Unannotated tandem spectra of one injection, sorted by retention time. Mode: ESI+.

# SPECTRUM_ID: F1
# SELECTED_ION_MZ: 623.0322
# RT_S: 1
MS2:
269.935 | 4
287.949 | 5
331.952 | 9
351.957 | 8
373.965 | 4
393.971 | 20
413.975 | 12
415.973 | 12
455.986 | 16
457.984 | 4
475.993 | 22
477.989 | 37
540.005 | 84
541.006 | 13
558.016 | 23
559.016 | 4
623.032 | 100

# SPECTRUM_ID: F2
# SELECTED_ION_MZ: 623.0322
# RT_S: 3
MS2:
289.943 | 5
331.952 | 8
351.960 | 4
393.971 | 15
395.966 | 4
413.976 | 8
415.972 | 12
455.985 | 13
457.984 | 5
475.993 | 15
477.990 | 31
540.006 | 85
541.008 | 10
558.016 | 27
623.031 | 100

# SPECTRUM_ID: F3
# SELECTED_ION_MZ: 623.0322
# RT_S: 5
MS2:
289.941 | 5
291.940 | 5
329.958 | 4
331.954 | 9
351.958 | 7
393.971 | 13
413.975 | 10
415.971 | 6
455.986 | 14
457.981 | 4
475.991 | 17
477.989 | 28
540.006 | 77
541.009 | 8
558.016 | 24
559.018 | 5
623.032 | 100

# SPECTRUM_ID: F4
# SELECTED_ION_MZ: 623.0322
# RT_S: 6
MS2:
287.949 | 4
289.941 | 4
331.954 | 7
351.958 | 4
393.971 | 17
413.978 | 11
415.973 | 10
455.989 | 12
457.982 | 5
475.995 | 16
477.990 | 25
540.006 | 86
541.011 | 9
558.017 | 26
559.020 | 4
623.032 | 100

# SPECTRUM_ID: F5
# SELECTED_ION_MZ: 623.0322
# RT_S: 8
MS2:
269.937 | 4
289.942 | 4
329.959 | 4
331.954 | 7
333.950 | 5
351.960 | 7
353.955 | 4
393.970 | 16
413.977 | 13
415.972 | 10
455.987 | 15
457.983 | 5
475.996 | 15
477.989 | 28
540.005 | 84
541.011 | 13
558.016 | 30
623.032 | 100

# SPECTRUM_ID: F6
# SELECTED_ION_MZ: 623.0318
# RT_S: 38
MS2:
125.991 | 4
289.944 | 5
331.953 | 10
351.959 | 6
373.967 | 4
393.972 | 16
395.963 | 5
413.975 | 9
415.972 | 12
455.985 | 16
457.985 | 5
475.992 | 20
477.990 | 28
478.984 | 4
540.006 | 89
541.006 | 8
558.016 | 26
623.031 | 100

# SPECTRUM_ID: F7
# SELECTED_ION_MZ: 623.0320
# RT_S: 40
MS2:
289.941 | 5
290.926 | 4
331.954 | 10
333.949 | 4
351.959 | 7
393.971 | 17
395.967 | 5
413.976 | 12
415.973 | 11
455.989 | 17
457.985 | 6
475.994 | 20
477.988 | 32
478.984 | 5
540.006 | 79
541.007 | 10
558.016 | 30
623.032 | 100

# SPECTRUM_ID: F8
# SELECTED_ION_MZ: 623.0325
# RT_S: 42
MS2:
269.936 | 5
289.941 | 6
291.938 | 4
331.956 | 9
351.960 | 8
391.977 | 4
393.970 | 15
413.978 | 11
415.972 | 12
455.985 | 16
457.984 | 4
475.995 | 18
477.989 | 30
478.987 | 4
540.005 | 79
541.005 | 8
558.016 | 25
623.033 | 100

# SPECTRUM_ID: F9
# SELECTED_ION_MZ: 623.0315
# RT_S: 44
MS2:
289.943 | 5
311.949 | 4
331.956 | 7
333.948 | 4
351.960 | 8
353.956 | 6
393.970 | 14
413.977 | 12
415.971 | 9
455.986 | 14
457.982 | 4
475.994 | 16
477.989 | 31
478.995 | 6
540.006 | 80
541.007 | 10
558.016 | 24
623.032 | 100

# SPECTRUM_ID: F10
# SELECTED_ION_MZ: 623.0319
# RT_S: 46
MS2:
289.942 | 6
309.950 | 6
331.953 | 10
333.944 | 5
351.957 | 8
353.954 | 5
393.971 | 22
395.964 | 5
413.977 | 11
415.972 | 13
455.989 | 17
457.988 | 6
475.994 | 17
477.988 | 32
540.005 | 88
541.011 | 9
558.015 | 28
623.032 | 100

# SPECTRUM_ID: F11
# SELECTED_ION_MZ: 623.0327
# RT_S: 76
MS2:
289.940 | 5
290.928 | 5
292.922 | 5
331.951 | 10
351.961 | 7
373.966 | 5
393.969 | 17
395.966 | 6
413.977 | 14
415.971 | 10
455.986 | 15
457.984 | 7
475.993 | 20
477.989 | 30
540.005 | 88
541.011 | 11
558.017 | 26
623.033 | 100

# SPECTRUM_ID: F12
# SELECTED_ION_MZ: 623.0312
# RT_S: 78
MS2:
289.942 | 4
311.949 | 4
329.957 | 4
331.953 | 7
351.962 | 7
353.952 | 4
391.977 | 4
393.971 | 16
413.978 | 7
415.970 | 11
455.987 | 20
457.979 | 4
475.994 | 19
477.990 | 33
540.006 | 80
541.006 | 10
558.018 | 26
623.031 | 100

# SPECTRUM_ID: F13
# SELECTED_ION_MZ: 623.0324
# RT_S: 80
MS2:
331.954 | 11
333.950 | 4
351.960 | 6
393.970 | 15
413.978 | 10
415.972 | 12
455.987 | 13
457.986 | 5
475.993 | 19
477.989 | 27
540.006 | 77
541.007 | 10
558.014 | 25
623.031 | 100

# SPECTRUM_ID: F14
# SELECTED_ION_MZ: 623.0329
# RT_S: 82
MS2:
287.949 | 4
289.943 | 5
331.952 | 9
333.948 | 4
351.963 | 7
353.953 | 4
373.964 | 5
393.970 | 14
413.979 | 13
415.973 | 12
455.986 | 13
475.992 | 14
477.988 | 30
540.006 | 81
541.007 | 11
558.016 | 26
623.031 | 100

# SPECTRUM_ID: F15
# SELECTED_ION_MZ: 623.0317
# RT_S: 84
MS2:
290.928 | 4
331.954 | 12
351.959 | 6
352.946 | 5
393.971 | 18
413.977 | 12
415.971 | 13
455.986 | 16
457.983 | 6
475.994 | 24
477.990 | 37
540.005 | 87
541.007 | 10
558.016 | 30
623.033 | 100

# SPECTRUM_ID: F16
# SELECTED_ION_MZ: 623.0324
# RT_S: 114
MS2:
289.943 | 6
329.958 | 4
331.954 | 9
351.961 | 6
393.969 | 19
413.976 | 13
415.971 | 8
455.987 | 16
457.982 | 4
475.993 | 17
477.989 | 31
540.006 | 83
541.009 | 10
558.015 | 29
559.018 | 5
623.032 | 100

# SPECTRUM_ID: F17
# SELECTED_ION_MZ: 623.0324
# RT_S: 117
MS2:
289.943 | 8
331.954 | 10
351.959 | 7
353.959 | 4
393.969 | 16
395.965 | 4
413.975 | 11
415.972 | 14
455.986 | 15
457.983 | 4
475.993 | 18
477.989 | 34
478.992 | 5
540.007 | 85
541.013 | 8
558.016 | 26
623.033 | 100

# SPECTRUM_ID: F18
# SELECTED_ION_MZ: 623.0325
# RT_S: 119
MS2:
289.944 | 6
311.946 | 4
331.953 | 8
351.962 | 6
393.969 | 15
413.976 | 10
415.972 | 10
455.986 | 15
457.982 | 6
475.995 | 19
477.989 | 30
540.005 | 83
541.010 | 10
558.016 | 23
559.025 | 4
623.033 | 100

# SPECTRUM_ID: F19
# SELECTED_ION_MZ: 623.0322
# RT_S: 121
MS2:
269.937 | 5
289.944 | 5
290.926 | 4
331.952 | 10
351.960 | 8
393.972 | 18
413.975 | 11
415.975 | 13
455.987 | 13
457.985 | 5
475.993 | 17
477.987 | 31
540.005 | 76
541.010 | 9
558.018 | 28
623.032 | 100

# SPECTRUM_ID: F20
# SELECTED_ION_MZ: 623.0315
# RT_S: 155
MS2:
289.941 | 5
331.954 | 11
351.959 | 6
353.953 | 4
393.968 | 16
413.976 | 14
415.974 | 18
416.962 | 4
455.985 | 14
457.984 | 6
475.992 | 15
477.990 | 28
540.006 | 91
541.012 | 9
558.016 | 28
602.022 | 4
623.032 | 100

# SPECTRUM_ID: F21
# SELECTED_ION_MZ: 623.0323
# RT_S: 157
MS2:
289.945 | 4
331.952 | 9
351.960 | 6
353.953 | 5
393.970 | 16
413.978 | 12
415.971 | 8
455.987 | 19
457.987 | 4
475.996 | 15
477.988 | 31
540.004 | 74
541.004 | 9
558.016 | 24
623.033 | 100

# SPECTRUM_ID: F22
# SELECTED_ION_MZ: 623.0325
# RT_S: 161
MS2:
289.943 | 5
331.954 | 7
351.961 | 5
353.957 | 4
391.975 | 4
393.969 | 12
413.976 | 8
415.971 | 9
455.985 | 13
475.993 | 15
477.989 | 33
540.007 | 73
541.007 | 9
558.018 | 24
623.032 | 100

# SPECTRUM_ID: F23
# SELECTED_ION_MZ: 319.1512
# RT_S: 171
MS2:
121.029 | 5
151.039 | 100
152.041 | 9
167.033 | 43
175.074 | 4
177.019 | 7
185.059 | 3
187.075 | 4
203.069 | 10
213.053 | 3
227.068 | 5
231.064 | 8
255.065 | 5
259.061 | 5
273.077 | 3
283.060 | 21
301.072 | 5
319.152 | 33

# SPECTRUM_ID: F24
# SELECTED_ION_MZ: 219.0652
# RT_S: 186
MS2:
107.073 | 18
121.086 | 7
122.092 | 4
127.080 | 4
138.969 | 5
139.062 | 4
145.062 | 6
148.075 | 41
149.080 | 4
160.096 | 3
176.071 | 12
177.078 | 100
178.061 | 4
178.082 | 20
187.080 | 4
192.100 | 14
205.074 | 21
206.060 | 5

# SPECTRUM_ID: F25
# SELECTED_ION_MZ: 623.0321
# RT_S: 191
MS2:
331.952 | 8
351.959 | 8
393.969 | 21
413.979 | 12
415.971 | 10
455.987 | 18
457.982 | 5
475.993 | 18
477.989 | 30
540.006 | 80
541.010 | 12
558.017 | 29
623.033 | 100

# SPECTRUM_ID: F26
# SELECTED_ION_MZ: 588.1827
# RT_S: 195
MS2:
275.102 | 13
311.067 | 10
316.130 | 12
379.093 | 10
423.120 | 11
425.134 | 39
426.137 | 10
427.115 | 14
439.114 | 29
441.129 | 11
466.161 | 92
467.165 | 27
471.140 | 42
472.143 | 11
483.141 | 22
526.182 | 100
527.187 | 27
570.173 | 13

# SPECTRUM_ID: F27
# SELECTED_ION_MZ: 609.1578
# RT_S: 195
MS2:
136.061 | 100
137.063 | 7
274.034 | 3
286.072 | 5
298.071 | 11
301.071 | 4
312.085 | 4
338.066 | 4
340.081 | 3
356.077 | 16
357.083 | 6
398.087 | 4
415.090 | 61
416.094 | 14
430.114 | 3
442.078 | 7
474.103 | 4
609.157 | 6

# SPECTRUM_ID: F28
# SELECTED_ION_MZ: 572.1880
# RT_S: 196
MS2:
267.121 | 8
275.100 | 13
299.057 | 9
311.067 | 8
318.145 | 14
393.108 | 8
412.124 | 9
413.132 | 17
425.136 | 43
426.136 | 10
440.149 | 7
466.164 | 14
468.177 | 100
469.181 | 25
512.166 | 10
526.185 | 44
527.184 | 12
572.189 | 55

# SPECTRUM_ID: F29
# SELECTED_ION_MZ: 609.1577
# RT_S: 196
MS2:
136.061 | 100
137.063 | 6
286.071 | 3
298.072 | 8
301.071 | 2
311.078 | 3
312.087 | 4
338.066 | 4
340.080 | 3
356.076 | 11
357.081 | 4
398.087 | 3
415.090 | 42
416.093 | 10
442.077 | 5
444.092 | 7
474.101 | 2
609.157 | 3

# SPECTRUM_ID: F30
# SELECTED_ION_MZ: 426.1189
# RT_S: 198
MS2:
233.069 | 1
244.061 | 1
261.064 | 2
276.087 | 100
277.091 | 16
278.095 | 1
312.050 | 4
352.081 | 1
394.088 | 2
426.119 | 47

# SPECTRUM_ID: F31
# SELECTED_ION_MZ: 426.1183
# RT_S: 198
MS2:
139.073 | 1
216.067 | 2
218.045 | 1
233.067 | 1
237.109 | 2
244.061 | 2
253.110 | 1
261.064 | 3
276.086 | 100
277.090 | 15
278.093 | 3
312.049 | 2
319.061 | 1
352.082 | 2
426.118 | 41

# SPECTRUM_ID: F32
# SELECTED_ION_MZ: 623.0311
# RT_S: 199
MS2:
166.086 | 6
195.028 | 10
289.943 | 5
331.954 | 8
353.954 | 4
393.971 | 12
395.971 | 3
413.978 | 9
415.972 | 7
455.988 | 11
457.985 | 5
475.994 | 14
477.988 | 25
540.006 | 69
541.005 | 10
558.016 | 21
623.032 | 100

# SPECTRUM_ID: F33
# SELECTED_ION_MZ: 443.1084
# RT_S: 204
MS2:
209.041 | 3
217.049 | 3
259.061 | 4
275.066 | 16
276.070 | 3
290.102 | 12
291.106 | 5
293.077 | 51
294.080 | 6
299.055 | 4
311.030 | 4
329.042 | 9
411.086 | 4
425.099 | 20
426.102 | 5
440.133 | 8
441.140 | 4
443.109 | 100

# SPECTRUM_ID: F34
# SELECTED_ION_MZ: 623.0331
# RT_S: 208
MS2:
209.077 | 4
259.057 | 5
331.954 | 7
351.958 | 6
353.953 | 5
366.183 | 5
367.238 | 10
393.970 | 16
413.978 | 9
415.971 | 12
455.984 | 14
457.983 | 5
475.993 | 15
477.988 | 33
540.006 | 71
541.012 | 11
558.017 | 28
623.032 | 100

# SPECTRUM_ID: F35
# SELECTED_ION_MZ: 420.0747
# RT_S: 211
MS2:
270.023 | 4
298.018 | 4
299.004 | 4
299.038 | 7
301.016 | 78
302.020 | 13
303.014 | 5
315.032 | 100
316.036 | 16
317.013 | 24
326.048 | 89
327.049 | 22
328.042 | 6
370.040 | 24
371.038 | 8
388.049 | 55
389.053 | 13
390.049 | 4

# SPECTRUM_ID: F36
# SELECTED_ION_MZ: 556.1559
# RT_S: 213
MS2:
347.068 | 19
361.081 | 39
375.062 | 21
393.108 | 49
394.111 | 16
402.111 | 18
407.089 | 45
409.103 | 14
434.135 | 100
435.139 | 30
439.113 | 50
440.117 | 12
451.115 | 24
494.156 | 76
495.161 | 23
538.149 | 14
541.114 | 78
542.114 | 18

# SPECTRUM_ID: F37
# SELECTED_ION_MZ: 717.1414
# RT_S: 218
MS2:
181.085 | 14
193.084 | 11
197.080 | 16
237.112 | 11
255.118 | 14
259.058 | 12
283.116 | 16
329.153 | 12
337.034 | 14
369.188 | 14
371.075 | 100
372.081 | 12
381.187 | 10
385.178 | 11
401.174 | 13
415.099 | 19
457.111 | 40
458.111 | 14

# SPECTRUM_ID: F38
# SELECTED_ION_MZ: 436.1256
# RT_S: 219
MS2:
127.037 | 21
247.060 | 52
271.060 | 16
272.068 | 100
273.071 | 19
283.061 | 29
283.095 | 13
287.091 | 75
288.094 | 16
297.077 | 37
298.084 | 24
299.055 | 98
300.060 | 17
313.109 | 21
325.072 | 16
335.104 | 28
363.099 | 17
371.022 | 26

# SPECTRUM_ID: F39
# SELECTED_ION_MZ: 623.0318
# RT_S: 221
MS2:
259.058 | 5
289.941 | 5
331.955 | 7
351.962 | 7
353.954 | 5
393.971 | 14
413.978 | 12
415.972 | 7
455.987 | 17
457.986 | 5
475.993 | 21
477.989 | 24
478.995 | 4
540.006 | 77
541.005 | 10
558.016 | 23
559.015 | 5
623.031 | 100

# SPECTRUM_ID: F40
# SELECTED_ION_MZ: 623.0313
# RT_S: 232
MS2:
123.040 | 4
289.940 | 7
291.941 | 5
331.953 | 8
351.958 | 6
373.961 | 6
393.972 | 13
395.964 | 5
413.974 | 9
415.974 | 11
455.990 | 12
475.993 | 18
477.992 | 30
540.005 | 100
541.009 | 9
558.017 | 37
559.017 | 5
623.033 | 97

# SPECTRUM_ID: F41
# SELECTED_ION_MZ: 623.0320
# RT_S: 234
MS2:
245.937 | 4
289.944 | 5
331.953 | 9
351.961 | 8
353.950 | 4
393.970 | 19
413.978 | 9
415.971 | 11
455.987 | 14
457.980 | 4
475.992 | 15
477.989 | 36
478.989 | 4
540.005 | 87
541.007 | 11
558.014 | 32
559.017 | 4
623.030 | 100

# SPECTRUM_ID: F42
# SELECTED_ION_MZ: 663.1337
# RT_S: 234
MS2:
189.054 | 19
195.029 | 100
196.034 | 12
209.044 | 78
210.048 | 9
217.050 | 16
219.028 | 11
259.058 | 30
285.041 | 19
287.054 | 26
313.033 | 52
314.039 | 11
331.047 | 14
407.077 | 14
435.070 | 48
453.079 | 11
463.067 | 30
464.068 | 14

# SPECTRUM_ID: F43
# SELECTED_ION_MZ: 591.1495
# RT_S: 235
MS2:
209.044 | 51
219.029 | 10
270.053 | 43
271.059 | 44
273.075 | 10
287.055 | 12
311.091 | 14
339.088 | 11
363.087 | 51
364.089 | 12
381.097 | 37
391.080 | 12
409.092 | 100
410.095 | 25
420.084 | 9
427.102 | 10
531.130 | 22
559.124 | 22

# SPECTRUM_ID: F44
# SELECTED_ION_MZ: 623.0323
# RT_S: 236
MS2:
123.041 | 7
289.945 | 5
331.953 | 9
351.961 | 6
393.970 | 18
395.965 | 5
413.979 | 12
415.975 | 12
455.987 | 12
457.982 | 5
475.992 | 15
477.990 | 36
540.006 | 86
541.007 | 10
558.017 | 34
623.032 | 100

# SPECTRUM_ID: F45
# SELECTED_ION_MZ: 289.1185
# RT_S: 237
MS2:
122.035 | 5
136.038 | 3
137.043 | 3
138.054 | 4
150.054 | 5
151.061 | 4
201.055 | 4
229.048 | 8
230.055 | 3
243.065 | 4
244.072 | 7
256.074 | 8
257.045 | 22
258.050 | 4
272.068 | 100
273.072 | 18
287.091 | 49
289.118 | 6

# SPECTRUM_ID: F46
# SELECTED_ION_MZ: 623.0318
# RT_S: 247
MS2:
151.038 | 21
297.073 | 8
331.026 | 10
331.952 | 6
333.043 | 9
351.959 | 10
393.972 | 18
413.978 | 13
415.973 | 10
455.986 | 14
457.983 | 5
475.992 | 14
477.989 | 34
540.007 | 83
541.009 | 11
558.016 | 34
559.022 | 5
623.032 | 100

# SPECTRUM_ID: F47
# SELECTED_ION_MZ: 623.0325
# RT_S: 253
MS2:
123.080 | 4
134.060 | 5
289.941 | 6
331.954 | 9
351.959 | 5
373.966 | 4
393.969 | 16
399.101 | 7
413.981 | 8
415.969 | 10
455.984 | 15
457.984 | 4
475.993 | 16
477.988 | 28
540.006 | 77
541.006 | 9
558.016 | 27
623.033 | 100

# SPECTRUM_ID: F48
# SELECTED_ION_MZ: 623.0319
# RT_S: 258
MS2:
123.040 | 5
123.080 | 4
289.943 | 5
331.957 | 5
351.960 | 6
352.938 | 4
393.972 | 17
413.978 | 10
415.976 | 7
455.989 | 13
457.980 | 7
475.996 | 14
477.991 | 29
478.990 | 5
540.006 | 76
541.010 | 9
558.016 | 26
623.033 | 100

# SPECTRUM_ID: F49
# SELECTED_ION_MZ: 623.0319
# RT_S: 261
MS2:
209.044 | 7
215.034 | 15
275.071 | 54
276.075 | 15
293.081 | 100
294.084 | 23
323.051 | 11
331.950 | 9
393.971 | 17
413.978 | 13
415.973 | 15
455.985 | 15
475.995 | 16
477.991 | 30
540.007 | 95
541.007 | 9
558.016 | 23
623.034 | 97

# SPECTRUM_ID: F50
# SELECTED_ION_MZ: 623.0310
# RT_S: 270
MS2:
123.041 | 5
289.943 | 10
331.953 | 10
333.945 | 5
351.961 | 7
393.973 | 20
395.965 | 4
413.974 | 12
415.971 | 7
455.988 | 16
457.985 | 9
475.995 | 15
477.989 | 33
540.005 | 91
541.009 | 7
558.015 | 30
559.018 | 4
623.033 | 100

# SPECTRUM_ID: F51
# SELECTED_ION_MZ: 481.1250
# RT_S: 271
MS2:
92.050 | 6
93.057 | 9
109.052 | 10
124.075 | 44
125.060 | 6
138.054 | 32
150.053 | 5
152.071 | 59
153.078 | 100
154.082 | 10
165.065 | 6
286.070 | 6
296.019 | 6
378.075 | 7
393.099 | 7
435.105 | 6
437.137 | 5
449.100 | 5

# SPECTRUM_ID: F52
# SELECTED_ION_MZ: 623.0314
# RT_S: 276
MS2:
331.955 | 9
351.960 | 5
353.955 | 4
393.970 | 17
395.968 | 4
413.978 | 7
415.972 | 12
455.986 | 17
457.980 | 6
475.993 | 17
477.989 | 26
478.986 | 5
540.006 | 80
541.006 | 11
558.016 | 28
559.018 | 6
623.030 | 100

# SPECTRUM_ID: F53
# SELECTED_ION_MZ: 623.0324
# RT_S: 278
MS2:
209.077 | 3
289.947 | 4
331.953 | 6
351.959 | 4
352.949 | 4
391.977 | 4
393.969 | 11
413.976 | 11
415.972 | 9
455.988 | 11
475.993 | 14
477.989 | 19
478.995 | 3
540.005 | 67
541.010 | 9
558.017 | 26
623.032 | 100

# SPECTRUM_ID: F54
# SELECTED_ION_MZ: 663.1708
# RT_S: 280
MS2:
123.040 | 1
151.039 | 5
209.044 | 100
210.048 | 11
211.049 | 2
255.063 | 2
256.071 | 1
271.060 | 7
272.068 | 25
273.072 | 4
287.092 | 48
288.094 | 9
289.099 | 1
299.055 | 45
300.058 | 8
301.067 | 4
331.080 | 8
332.084 | 2

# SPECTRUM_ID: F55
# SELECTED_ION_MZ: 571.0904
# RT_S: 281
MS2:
97.066 | 15
99.044 | 16
123.041 | 24
137.057 | 16
151.039 | 30
195.100 | 16
197.079 | 20
209.078 | 12
237.111 | 16
248.985 | 20
317.066 | 100
424.999 | 32
447.034 | 20
479.041 | 44
480.044 | 12
507.038 | 44
508.042 | 30
539.066 | 18

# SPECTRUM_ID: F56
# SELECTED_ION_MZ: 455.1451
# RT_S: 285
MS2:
121.060 | 12
123.041 | 13
123.077 | 8
138.055 | 20
139.073 | 10
151.112 | 6
152.071 | 9
153.079 | 100
154.087 | 15
155.105 | 6
177.087 | 8
181.087 | 6
193.083 | 13
207.100 | 10
223.093 | 6
228.030 | 12
267.123 | 6
269.132 | 6

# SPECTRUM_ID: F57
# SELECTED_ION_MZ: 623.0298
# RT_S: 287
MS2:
123.040 | 6
289.943 | 7
331.956 | 11
353.957 | 5
393.972 | 14
413.974 | 12
415.973 | 8
455.988 | 16
475.992 | 17
477.988 | 28
540.005 | 79
541.007 | 11
558.017 | 29
559.023 | 5
623.033 | 100

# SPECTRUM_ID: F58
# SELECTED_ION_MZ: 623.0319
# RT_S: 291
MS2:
281.100 | 11
289.942 | 5
331.953 | 7
351.960 | 5
367.138 | 13
393.971 | 11
413.976 | 7
415.974 | 8
453.172 | 11
455.987 | 15
475.992 | 14
477.989 | 28
478.987 | 5
539.211 | 5
540.005 | 69
541.012 | 9
558.018 | 20
623.034 | 100

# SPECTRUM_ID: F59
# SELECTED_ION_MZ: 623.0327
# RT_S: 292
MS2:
289.942 | 7
290.928 | 4
291.944 | 5
331.953 | 5
351.959 | 6
391.976 | 4
393.971 | 12
413.976 | 12
415.968 | 10
455.984 | 14
457.982 | 6
475.993 | 19
477.991 | 26
478.989 | 5
540.008 | 89
541.013 | 9
558.017 | 27
623.032 | 100

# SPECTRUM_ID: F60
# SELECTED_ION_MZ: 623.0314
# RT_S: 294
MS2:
123.079 | 4
125.992 | 4
209.079 | 6
289.946 | 4
331.954 | 4
351.961 | 7
393.969 | 14
413.978 | 8
415.969 | 8
455.987 | 15
457.982 | 4
475.992 | 17
477.990 | 29
478.987 | 5
540.005 | 73
541.006 | 9
558.018 | 23
623.032 | 100

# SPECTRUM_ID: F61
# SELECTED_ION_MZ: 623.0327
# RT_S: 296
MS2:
99.043 | 4
209.079 | 5
271.062 | 5
289.942 | 4
331.955 | 6
352.949 | 4
393.967 | 12
413.979 | 8
415.974 | 13
455.986 | 10
457.979 | 4
475.997 | 17
477.988 | 29
478.987 | 4
540.005 | 79
541.009 | 13
558.015 | 20
623.033 | 100

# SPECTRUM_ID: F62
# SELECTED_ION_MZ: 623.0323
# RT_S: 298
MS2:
123.041 | 5
193.083 | 4
237.112 | 4
287.949 | 4
331.953 | 5
351.960 | 5
393.970 | 17
411.979 | 4
413.973 | 9
415.977 | 8
416.958 | 4
455.987 | 13
475.995 | 19
477.990 | 36
540.004 | 84
541.006 | 9
558.017 | 25
623.031 | 100

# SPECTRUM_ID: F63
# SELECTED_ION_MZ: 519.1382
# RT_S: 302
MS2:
123.040 | 10
123.080 | 8
135.113 | 6
137.093 | 6
152.071 | 9
184.073 | 100
195.099 | 7
209.044 | 6
231.027 | 8
237.108 | 6
265.253 | 9
306.280 | 6
322.066 | 6
337.080 | 22
338.084 | 9
339.294 | 7
366.058 | 17
519.137 | 7

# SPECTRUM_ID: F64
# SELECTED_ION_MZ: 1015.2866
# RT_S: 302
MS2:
97.064 | 5
123.041 | 5
123.078 | 9
137.056 | 5
181.083 | 6
195.098 | 7
197.081 | 5
209.043 | 5
223.089 | 4
231.027 | 5
337.080 | 10
343.137 | 7
366.060 | 14
517.226 | 6
519.139 | 100
520.141 | 47
521.147 | 6
521.264 | 5

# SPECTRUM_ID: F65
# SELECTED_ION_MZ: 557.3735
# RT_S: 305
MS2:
123.040 | 1
123.079 | 1
137.095 | 1
237.111 | 1
255.118 | 1
417.222 | 1
418.219 | 1
539.364 | 1
555.360 | 1
557.374 | 100

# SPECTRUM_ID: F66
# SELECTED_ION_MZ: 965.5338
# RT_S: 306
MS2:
199.108 | 17
320.160 | 100
321.163 | 18
346.176 | 56
347.179 | 12
360.191 | 48
397.243 | 20
445.244 | 76
446.246 | 20
457.246 | 12
502.267 | 25
539.318 | 12
542.296 | 39
543.301 | 12
624.371 | 41
625.375 | 13
756.428 | 10
841.483 | 26

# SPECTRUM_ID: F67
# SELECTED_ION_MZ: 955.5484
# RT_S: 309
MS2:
199.108 | 19
300.192 | 79
318.181 | 13
346.176 | 65
347.179 | 13
360.192 | 49
361.194 | 12
397.245 | 19
445.244 | 100
446.249 | 26
482.298 | 23
539.320 | 14
542.299 | 41
624.373 | 35
625.373 | 13
756.433 | 15
841.481 | 29
842.481 | 13

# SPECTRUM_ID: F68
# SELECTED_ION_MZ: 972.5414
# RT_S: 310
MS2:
199.108 | 27
318.182 | 16
320.161 | 100
321.164 | 16
346.177 | 71
347.181 | 20
360.191 | 62
397.245 | 17
431.227 | 18
445.246 | 88
446.251 | 22
457.241 | 18
502.270 | 23
542.298 | 39
543.298 | 20
638.389 | 36
756.435 | 14
841.475 | 17

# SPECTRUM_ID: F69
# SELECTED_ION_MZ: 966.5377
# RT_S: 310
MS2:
199.103 | 17
300.191 | 26
318.182 | 15
334.176 | 100
335.178 | 16
346.175 | 74
347.178 | 17
360.192 | 57
431.228 | 63
432.233 | 16
445.244 | 74
446.246 | 16
516.281 | 31
542.297 | 38
624.377 | 27
742.415 | 24
827.464 | 27
828.471 | 17

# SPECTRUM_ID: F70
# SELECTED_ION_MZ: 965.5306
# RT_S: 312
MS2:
199.108 | 20
300.192 | 62
318.179 | 13
334.176 | 43
346.176 | 90
347.177 | 17
360.192 | 37
397.246 | 21
445.244 | 100
446.247 | 30
482.296 | 18
528.282 | 28
539.318 | 17
542.298 | 31
624.372 | 22
638.389 | 27
841.481 | 23
842.487 | 14

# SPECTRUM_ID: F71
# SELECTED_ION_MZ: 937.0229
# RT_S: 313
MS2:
199.107 | 12
263.139 | 100
264.142 | 13
318.180 | 9
346.175 | 33
347.179 | 10
360.193 | 20
397.245 | 9
445.245 | 58
446.250 | 15
468.280 | 7
539.321 | 10
542.297 | 12
543.305 | 6
624.372 | 31
625.371 | 12
756.427 | 8
841.477 | 14

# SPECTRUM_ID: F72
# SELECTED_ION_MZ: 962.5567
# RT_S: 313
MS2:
199.106 | 15
277.158 | 29
300.192 | 65
334.177 | 15
346.177 | 67
347.179 | 18
360.193 | 34
397.244 | 18
445.245 | 100
446.247 | 36
482.295 | 22
542.297 | 34
543.303 | 14
638.388 | 42
639.388 | 19
756.427 | 20
841.487 | 28
842.484 | 13

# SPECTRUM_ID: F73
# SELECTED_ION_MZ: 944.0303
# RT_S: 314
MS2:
199.107 | 13
263.139 | 100
264.143 | 16
318.180 | 8
346.176 | 44
347.177 | 7
360.192 | 18
397.246 | 11
445.245 | 66
446.249 | 18
539.320 | 11
542.297 | 11
601.336 | 6
638.388 | 34
639.391 | 12
756.432 | 8
841.483 | 9
912.520 | 6

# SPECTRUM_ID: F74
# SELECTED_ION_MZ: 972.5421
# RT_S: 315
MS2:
318.179 | 13
334.176 | 98
335.179 | 15
346.177 | 100
347.181 | 20
360.191 | 16
397.248 | 16
431.231 | 13
443.229 | 17
445.245 | 87
446.248 | 20
516.284 | 17
528.281 | 36
539.317 | 16
542.298 | 14
638.388 | 38
756.428 | 14
841.480 | 21

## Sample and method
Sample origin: Pseudogymnoascus pannorum
Instrument: impact HD
Preparation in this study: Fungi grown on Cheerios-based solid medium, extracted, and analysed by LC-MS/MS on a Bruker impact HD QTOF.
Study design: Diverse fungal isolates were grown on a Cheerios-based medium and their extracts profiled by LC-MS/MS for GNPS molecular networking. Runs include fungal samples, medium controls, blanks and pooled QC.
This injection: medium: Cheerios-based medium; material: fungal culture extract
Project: Metabolomic fungi samples grown on a Cheerios-based medium UPDATED
Accession: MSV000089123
